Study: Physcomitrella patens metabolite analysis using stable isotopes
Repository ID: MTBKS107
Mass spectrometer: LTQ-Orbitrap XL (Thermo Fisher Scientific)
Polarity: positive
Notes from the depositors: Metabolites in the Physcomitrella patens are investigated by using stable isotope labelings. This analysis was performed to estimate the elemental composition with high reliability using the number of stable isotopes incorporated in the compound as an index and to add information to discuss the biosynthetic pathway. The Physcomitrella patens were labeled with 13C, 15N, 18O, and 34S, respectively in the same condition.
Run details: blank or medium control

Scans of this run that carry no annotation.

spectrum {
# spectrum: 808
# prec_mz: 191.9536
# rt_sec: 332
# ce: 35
mz,I(rel)
176.9259,1.00
145.9190,0.17
150.9843,0.05
163.9735,0.03
173.9967,0.02
}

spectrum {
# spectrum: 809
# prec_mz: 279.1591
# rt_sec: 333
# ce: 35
mz,I(rel)
204.8677,1.00
237.8486,0.29
149.1093,0.25
260.9983,0.16
201.1468,0.10
167.0057,0.09
221.2552,0.04
264.0250,0.03
233.0556,0.02
234.9252,0.02
}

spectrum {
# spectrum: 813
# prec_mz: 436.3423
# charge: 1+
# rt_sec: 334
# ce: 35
mz,I(rel)
390.9179,1.00
394.8111,0.02
}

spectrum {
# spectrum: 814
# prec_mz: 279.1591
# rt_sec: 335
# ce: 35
mz,I(rel)
204.8481,1.00
149.1158,0.27
237.9439,0.25
201.0948,0.14
261.0206,0.12
167.0594,0.09
237.2707,0.06
232.9719,0.04
221.2503,0.03
219.1607,0.02
}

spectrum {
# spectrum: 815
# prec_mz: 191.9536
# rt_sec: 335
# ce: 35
mz,I(rel)
176.9460,1.00
146.0109,0.12
163.9460,0.04
150.9029,0.03
}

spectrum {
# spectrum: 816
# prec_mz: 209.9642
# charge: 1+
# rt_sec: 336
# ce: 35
mz,I(rel)
191.8916,1.00
194.0928,0.19
167.9871,0.15
168.9736,0.13
193.0743,0.08
164.0857,0.07
186.9450,0.06
149.9719,0.03
179.8723,0.03
166.0240,0.02
}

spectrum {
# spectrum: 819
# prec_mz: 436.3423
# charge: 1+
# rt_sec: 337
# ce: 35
mz,I(rel)
391.1198,1.00
390.3595,0.19
}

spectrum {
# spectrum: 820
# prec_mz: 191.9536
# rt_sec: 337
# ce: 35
mz,I(rel)
176.9167,1.00
145.9953,0.14
151.0186,0.04
164.0330,0.02
}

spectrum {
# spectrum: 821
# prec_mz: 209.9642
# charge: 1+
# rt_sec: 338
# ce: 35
mz,I(rel)
191.9169,1.00
169.0566,0.18
194.0971,0.16
168.0779,0.14
193.1693,0.08
164.0433,0.05
167.1108,0.04
166.2009,0.03
186.8980,0.02
130.1327,0.02
}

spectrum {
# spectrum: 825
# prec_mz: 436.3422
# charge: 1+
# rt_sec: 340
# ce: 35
mz,I(rel)
391.0404,1.00
390.3809,0.12
}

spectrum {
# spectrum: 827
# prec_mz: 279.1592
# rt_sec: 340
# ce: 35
mz,I(rel)
204.8019,1.00
237.8721,0.28
149.0033,0.22
261.0059,0.11
201.2227,0.09
167.0324,0.09
232.9569,0.04
251.1573,0.02
221.1202,0.02
243.1359,0.02
}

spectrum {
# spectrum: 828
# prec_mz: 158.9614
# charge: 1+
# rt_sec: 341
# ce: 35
mz,I(rel)
115.9200,1.00
142.0015,0.77
97.9389,0.19
119.0260,0.05
113.9554,0.04
96.9741,0.04
144.9650,0.03
}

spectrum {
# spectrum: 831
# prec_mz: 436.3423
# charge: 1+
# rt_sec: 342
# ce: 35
mz,I(rel)
391.1557,1.00
390.4209,0.25
149.0786,0.03
}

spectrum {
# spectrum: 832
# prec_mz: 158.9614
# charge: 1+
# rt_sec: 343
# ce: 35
mz,I(rel)
115.9768,1.00
141.9558,0.94
98.0158,0.18
132.0829,0.06
119.0542,0.05
96.9008,0.05
114.0666,0.02
130.0576,0.02
}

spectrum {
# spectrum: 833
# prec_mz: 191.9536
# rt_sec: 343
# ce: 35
mz,I(rel)
176.9279,1.00
146.0007,0.15
150.9899,0.03
163.9164,0.03
173.9983,0.02
}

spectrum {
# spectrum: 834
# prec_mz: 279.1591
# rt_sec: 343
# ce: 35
mz,I(rel)
204.8524,1.00
149.0748,0.33
237.9610,0.30
261.0756,0.16
201.0945,0.14
167.0021,0.09
255.7596,0.05
237.2597,0.04
233.0091,0.03
264.0760,0.03
}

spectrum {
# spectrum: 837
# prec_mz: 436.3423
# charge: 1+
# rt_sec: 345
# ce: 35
mz,I(rel)
390.9438,1.00
}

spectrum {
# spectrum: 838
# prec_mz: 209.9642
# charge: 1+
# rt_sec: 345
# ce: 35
mz,I(rel)
191.9080,1.00
168.9091,0.29
194.0194,0.19
167.9561,0.17
187.0959,0.09
193.1223,0.07
163.9692,0.06
151.1676,0.04
149.0121,0.03
129.8666,0.03
}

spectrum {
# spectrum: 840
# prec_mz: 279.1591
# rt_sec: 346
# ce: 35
mz,I(rel)
204.9675,1.00
237.9467,0.50
149.0091,0.31
261.0461,0.18
167.0711,0.12
201.1826,0.11
235.1727,0.04
233.1087,0.02
}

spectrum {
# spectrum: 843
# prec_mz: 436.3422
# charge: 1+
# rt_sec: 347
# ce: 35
mz,I(rel)
391.0915,1.00
390.3734,0.16
417.6604,0.03
394.9654,0.02
}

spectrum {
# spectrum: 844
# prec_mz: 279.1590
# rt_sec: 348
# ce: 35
mz,I(rel)
204.9287,1.00
237.8353,0.34
149.0112,0.26
167.0115,0.13
260.7822,0.09
201.0376,0.07
232.9865,0.04
259.0801,0.03
251.0735,0.03
264.0625,0.02
}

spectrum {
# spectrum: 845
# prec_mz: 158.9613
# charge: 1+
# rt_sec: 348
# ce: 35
mz,I(rel)
115.9976,1.00
141.9528,0.89
97.9578,0.16
97.0081,0.06
119.1153,0.04
130.0297,0.04
132.0236,0.03
114.0541,0.02
115.0012,0.02
144.9135,0.02
}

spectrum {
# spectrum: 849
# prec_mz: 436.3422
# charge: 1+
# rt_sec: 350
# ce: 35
mz,I(rel)
391.1068,1.00
390.3670,0.14
399.9894,0.02
}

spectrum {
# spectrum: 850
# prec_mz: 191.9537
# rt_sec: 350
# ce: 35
mz,I(rel)
176.9086,1.00
146.0253,0.11
150.9547,0.05
163.8740,0.02
}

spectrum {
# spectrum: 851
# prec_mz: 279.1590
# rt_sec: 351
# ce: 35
mz,I(rel)
204.8401,1.00
238.0135,0.32
149.0153,0.20
261.1488,0.14
167.0025,0.13
201.1958,0.09
255.7682,0.03
234.1746,0.03
232.8758,0.03
276.1698,0.02
}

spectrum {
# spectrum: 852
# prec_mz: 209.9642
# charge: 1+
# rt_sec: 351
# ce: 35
mz,I(rel)
191.8506,1.00
169.0860,0.19
194.1626,0.15
168.1425,0.11
193.0463,0.04
186.9229,0.04
201.0954,0.03
163.8981,0.02
}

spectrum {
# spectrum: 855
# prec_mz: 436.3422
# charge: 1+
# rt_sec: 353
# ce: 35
mz,I(rel)
391.0074,1.00
390.3387,0.10
395.3757,0.02
}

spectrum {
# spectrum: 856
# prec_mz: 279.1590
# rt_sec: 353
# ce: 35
mz,I(rel)
204.9360,1.00
237.8416,0.37
149.0891,0.24
261.0923,0.17
201.0497,0.11
167.0204,0.08
251.9935,0.03
239.1208,0.03
243.1658,0.02
255.8852,0.02
}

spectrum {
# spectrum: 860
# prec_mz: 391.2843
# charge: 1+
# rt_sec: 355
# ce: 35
mz,I(rel)
149.0277,1.00
278.9850,0.44
166.9230,0.25
150.1133,0.04
259.3154,0.04
280.0403,0.03
372.8072,0.02
}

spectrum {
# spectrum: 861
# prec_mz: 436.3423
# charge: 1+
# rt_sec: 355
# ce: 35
mz,I(rel)
391.0017,1.00
418.0999,0.03
149.1908,0.02
394.8983,0.02
}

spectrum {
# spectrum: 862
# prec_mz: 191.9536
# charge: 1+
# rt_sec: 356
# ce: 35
mz,I(rel)
177.0005,1.00
146.0452,0.14
150.9082,0.06
163.9653,0.03
}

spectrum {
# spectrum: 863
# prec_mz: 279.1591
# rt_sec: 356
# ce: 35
mz,I(rel)
204.8982,1.00
237.9948,0.27
149.0756,0.21
260.9898,0.12
167.0903,0.12
201.0929,0.10
251.9597,0.04
263.8546,0.04
255.8539,0.03
206.8665,0.03
}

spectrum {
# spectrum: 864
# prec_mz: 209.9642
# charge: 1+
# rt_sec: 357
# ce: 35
mz,I(rel)
191.8661,1.00
194.0307,0.22
168.8921,0.17
192.9556,0.09
167.9785,0.06
187.0547,0.06
164.0445,0.04
167.1962,0.04
130.1613,0.03
}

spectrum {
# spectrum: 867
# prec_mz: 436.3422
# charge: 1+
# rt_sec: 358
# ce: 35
mz,I(rel)
391.0203,1.00
}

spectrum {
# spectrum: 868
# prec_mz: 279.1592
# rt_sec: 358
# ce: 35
mz,I(rel)
205.0010,1.00
237.9061,0.50
149.0828,0.34
204.2450,0.19
201.0931,0.11
261.1482,0.10
167.1012,0.08
222.9631,0.04
233.0118,0.02
}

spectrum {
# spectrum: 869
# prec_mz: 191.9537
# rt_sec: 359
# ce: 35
mz,I(rel)
177.0526,1.00
145.9871,0.11
150.9934,0.05
164.0441,0.02
}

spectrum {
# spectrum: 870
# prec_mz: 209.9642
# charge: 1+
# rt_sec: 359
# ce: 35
mz,I(rel)
191.9073,1.00
169.0065,0.19
194.0755,0.14
167.9503,0.09
192.8580,0.05
164.0968,0.04
130.0287,0.02
187.0894,0.02
}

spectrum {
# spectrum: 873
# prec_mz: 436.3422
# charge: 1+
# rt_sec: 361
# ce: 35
mz,I(rel)
391.1177,1.00
390.4795,0.22
}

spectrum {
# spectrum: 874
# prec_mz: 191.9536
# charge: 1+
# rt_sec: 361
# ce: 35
mz,I(rel)
176.9258,1.00
145.9241,0.11
151.1153,0.03
163.9816,0.03
}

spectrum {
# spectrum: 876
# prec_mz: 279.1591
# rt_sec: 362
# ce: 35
mz,I(rel)
205.0302,1.00
237.8904,0.56
149.0848,0.40
260.8607,0.19
167.1158,0.15
201.1032,0.11
255.7231,0.05
263.9721,0.05
251.0531,0.04
232.9350,0.04
}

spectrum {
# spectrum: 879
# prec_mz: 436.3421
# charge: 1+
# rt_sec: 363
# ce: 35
mz,I(rel)
391.0460,1.00
390.4371,0.23
}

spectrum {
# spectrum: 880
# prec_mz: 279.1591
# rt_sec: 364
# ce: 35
mz,I(rel)
204.9254,1.00
237.9672,0.38
149.0327,0.18
260.9438,0.17
167.1023,0.15
201.1839,0.11
237.2075,0.06
233.1160,0.05
251.1058,0.03
221.2651,0.02
}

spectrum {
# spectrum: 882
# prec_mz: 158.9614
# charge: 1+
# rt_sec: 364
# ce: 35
mz,I(rel)
141.9333,1.00
115.9940,0.83
97.9329,0.16
132.0516,0.05
96.9914,0.04
114.9713,0.03
119.0001,0.03
113.9576,0.03
73.0439,0.02
}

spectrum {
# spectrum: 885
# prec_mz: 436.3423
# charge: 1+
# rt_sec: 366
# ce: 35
mz,I(rel)
391.0238,1.00
394.7041,0.03
}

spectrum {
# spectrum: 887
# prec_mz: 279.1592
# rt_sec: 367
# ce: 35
mz,I(rel)
204.9133,1.00
237.8635,0.33
148.9896,0.27
261.1492,0.15
201.1485,0.11
167.0938,0.09
233.0939,0.03
251.1726,0.03
243.1670,0.02
}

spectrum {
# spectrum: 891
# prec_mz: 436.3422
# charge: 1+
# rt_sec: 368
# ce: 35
mz,I(rel)
391.0561,1.00
390.3503,0.15
149.0824,0.03
394.8070,0.02
}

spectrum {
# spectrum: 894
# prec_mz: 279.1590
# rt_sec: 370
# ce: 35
mz,I(rel)
205.0186,1.00
237.8684,0.66
149.1131,0.42
260.9185,0.21
201.1980,0.16
167.1114,0.08
250.9792,0.04
238.9672,0.03
264.0881,0.03
233.1692,0.03
}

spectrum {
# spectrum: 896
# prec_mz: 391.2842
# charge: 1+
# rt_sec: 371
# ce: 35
mz,I(rel)
149.0189,1.00
279.0110,0.34
166.9701,0.22
260.1220,0.12
260.8082,0.07
280.0659,0.05
150.0853,0.03
371.9976,0.03
374.0991,0.02
258.8984,0.02
}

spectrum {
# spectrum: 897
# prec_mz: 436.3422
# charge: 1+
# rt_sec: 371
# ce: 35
mz,I(rel)
391.1722,1.00
260.3131,0.04
419.2292,0.04
}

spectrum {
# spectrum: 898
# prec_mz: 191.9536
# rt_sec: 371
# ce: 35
mz,I(rel)
177.0498,1.00
146.0092,0.09
150.9951,0.03
}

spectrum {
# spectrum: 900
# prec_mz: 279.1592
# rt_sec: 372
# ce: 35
mz,I(rel)
204.9886,1.00
237.9998,0.46
149.0432,0.28
260.9095,0.15
204.2520,0.12
201.1013,0.09
237.2302,0.07
167.0774,0.07
222.7733,0.04
263.9324,0.03
}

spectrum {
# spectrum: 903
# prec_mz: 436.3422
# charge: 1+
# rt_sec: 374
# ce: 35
mz,I(rel)
391.0693,1.00
390.4264,0.24
418.0247,0.04
}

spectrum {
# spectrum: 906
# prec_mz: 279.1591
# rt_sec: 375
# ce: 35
mz,I(rel)
204.8242,1.00
237.8853,0.52
149.1661,0.25
261.0029,0.13
167.0534,0.10
201.1498,0.07
}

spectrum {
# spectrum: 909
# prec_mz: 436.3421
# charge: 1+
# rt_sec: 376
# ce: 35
mz,I(rel)
391.1965,1.00
149.1426,0.02
395.0766,0.02
429.8193,0.02
}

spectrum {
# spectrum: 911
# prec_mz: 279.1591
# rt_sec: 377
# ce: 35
mz,I(rel)
204.9084,1.00
238.0083,0.49
149.1133,0.38
260.8648,0.19
201.1863,0.12
167.0148,0.11
255.7515,0.06
223.0846,0.03
233.0086,0.03
251.0253,0.03
}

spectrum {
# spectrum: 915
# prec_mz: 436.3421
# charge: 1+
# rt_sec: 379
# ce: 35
mz,I(rel)
390.9929,1.00
}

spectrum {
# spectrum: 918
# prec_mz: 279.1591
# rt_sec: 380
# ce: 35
mz,I(rel)
204.9628,1.00
237.9440,0.74
149.0125,0.32
260.9617,0.24
201.1740,0.12
167.0896,0.08
255.7899,0.07
233.2077,0.04
251.0674,0.04
235.0286,0.03
}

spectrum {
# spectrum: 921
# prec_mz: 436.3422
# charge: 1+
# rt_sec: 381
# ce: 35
mz,I(rel)
391.1176,1.00
390.3718,0.18
417.9969,0.03
}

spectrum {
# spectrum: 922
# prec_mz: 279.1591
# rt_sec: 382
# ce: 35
mz,I(rel)
204.9468,1.00
237.8466,0.42
149.1042,0.24
167.1035,0.15
201.1140,0.13
261.1099,0.12
232.9871,0.03
264.0179,0.02
}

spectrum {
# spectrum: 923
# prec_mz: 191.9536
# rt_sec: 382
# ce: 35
mz,I(rel)
176.9701,1.00
146.0206,0.12
151.0723,0.05
163.9429,0.02
}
